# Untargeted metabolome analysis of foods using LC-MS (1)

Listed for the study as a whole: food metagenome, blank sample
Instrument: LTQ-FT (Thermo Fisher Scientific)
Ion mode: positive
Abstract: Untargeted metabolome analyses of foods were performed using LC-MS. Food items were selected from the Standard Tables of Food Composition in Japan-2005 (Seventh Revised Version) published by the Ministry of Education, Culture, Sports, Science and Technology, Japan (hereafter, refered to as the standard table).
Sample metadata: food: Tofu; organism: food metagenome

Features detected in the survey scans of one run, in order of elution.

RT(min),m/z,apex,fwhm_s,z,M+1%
75.47,915.471,3.8e4,31,1,53
75.47,993.413,2.5e4,25,1,54
75.47,507.249,2.2e4,25,2,69
75.52,476.277,3.8e4,19,1,29
75.71,324.207,3.1e4,1129,-,-
75.92,341.250,2.3e4,188,-,-
76.10,1009.497,5.4e4,24,1,60
76.19,1023.550,1.2e5,18,1,63
76.19,551.409,9.1e4,18,1,40
76.19,1040.574,8.4e4,21,1,60
76.19,745.452,3.4e4,26,1,37
76.22,1024.051,3.6e4,14,1,28
76.22,877.492,3.5e4,18,1,57
76.22,569.420,2.5e4,18,1,42
76.42,652.441,9.2e4,19,1,38
76.42,599.394,8.2e4,22,1,39
76.42,441.372,4.2e4,19,1,33
76.42,423.362,2.8e4,19,1,36
76.42,1269.829,2.7e4,14,1,80
76.42,657.396,2.5e4,19,1,37
76.72,876.531,1.9e4,17,1,49
76.83,311.221,2.2e4,713,-,-
76.96,832.502,3.1e4,18,1,50
77.00,806.516,8.5e4,56,1,49
77.00,551.408,3.4e4,23,1,38
77.05,907.504,3.6e4,20,1,63
77.05,924.516,2.5e4,36,1,54
77.10,971.520,2.8e4,22,1,64
77.14,788.478,4.2e4,20,1,46
77.29,795.452,4.7e4,21,1,51
77.29,645.400,4.3e4,21,1,37
77.29,663.409,4.3e4,21,1,43
77.29,809.473,2.6e4,15,1,40
77.29,633.436,2.2e4,17,1,39
77.29,963.490,2.0e4,21,1,42
77.33,744.452,5.9e4,21,1,43
77.54,700.426,4.3e4,23,1,40
77.72,965.508,2.6e4,20,1,46
77.72,330.263,2.5e4,20,1,17
77.76,656.400,3.2e4,24,1,37
77.81,364.269,4.4e4,416,1,20
77.99,315.253,1.0e5,23,1,20
78.10,1041.557,2.7e4,21,1,56
78.27,804.501,6.4e4,36,1,46
78.66,1029.563,2.7e4,20,1,62
78.80,330.263,8.4e4,25,1,21
78.80,295.226,8.2e4,25,1,19
78.80,315.253,8.1e4,22,1,19
78.80,335.219,2.6e4,22,1,18
79.14,622.379,2.8e4,22,1,34
79.14,425.289,2.4e4,18,-,-
79.18,804.501,9.5e4,42,1,46
79.18,613.266,1.9e4,22,1,34
79.46,343.266,5.4e4,274,1,22
79.51,633.399,4.4e4,20,1,41
79.51,615.388,2.7e4,20,1,42
79.67,955.525,3.3e4,25,1,45
79.94,330.263,3.4e4,24,1,13
79.94,663.412,2.1e4,16,1,43
80.22,650.439,3.4e4,161,-,-
80.41,518.324,3.1e4,33,1,30
80.48,795.451,9.9e4,22,1,44
80.67,955.577,8.1e4,19,1,51
80.86,677.372,3.2e4,20,1,36
80.92,672.416,7.4e4,22,1,39
80.92,655.388,3.5e4,20,1,41
81.45,622.379,4.9e4,24,1,33
81.48,830.553,3.3e4,140,1,52
81.53,848.564,1.3e5,134,1,49
81.95,374.362,3.0e4,29,1,26
82.13,806.515,3.5e4,92,1,52
82.17,761.948,5.7e4,19,1,19
82.17,567.404,5.1e4,24,1,42
82.17,778.473,3.2e4,24,1,54
82.20,725.426,3.3e4,24,1,48
82.38,622.379,3.7e4,30,1,36
82.50,425.290,2.2e4,20,-,-
82.63,1011.550,3.5e4,18,1,56
83.09,698.431,2.2e4,23,1,39
83.13,341.250,8.0e4,275,1,20
83.18,376.287,5.7e4,88,1,23
83.18,317.268,3.5e4,21,-,-
83.29,293.211,3.5e4,31,1,21
83.45,512.273,2.1e4,17,-,-
83.49,454.292,1.4e5,25,1,22
83.62,277.216,4.0e4,27,1,21
83.67,804.500,6.6e4,29,1,47
83.89,895.503,3.7e4,36,1,50
84.63,394.298,4.0e4,222,-,-
84.99,846.548,1.1e5,126,-,-
84.99,369.263,5.2e4,22,1,23
85.12,847.551,5.1e4,126,-,-
85.23,598.379,3.6e4,21,-,-
85.23,616.380,2.3e4,70,1,39
85.56,907.578,1.4e5,24,1,46
85.56,830.557,2.0e4,40,1,54
86.09,520.339,8.8e4,47,1,29
86.14,480.308,4.7e4,30,1,26
86.53,714.515,2.5e4,100,1,42
86.58,401.289,4.0e4,22,1,24
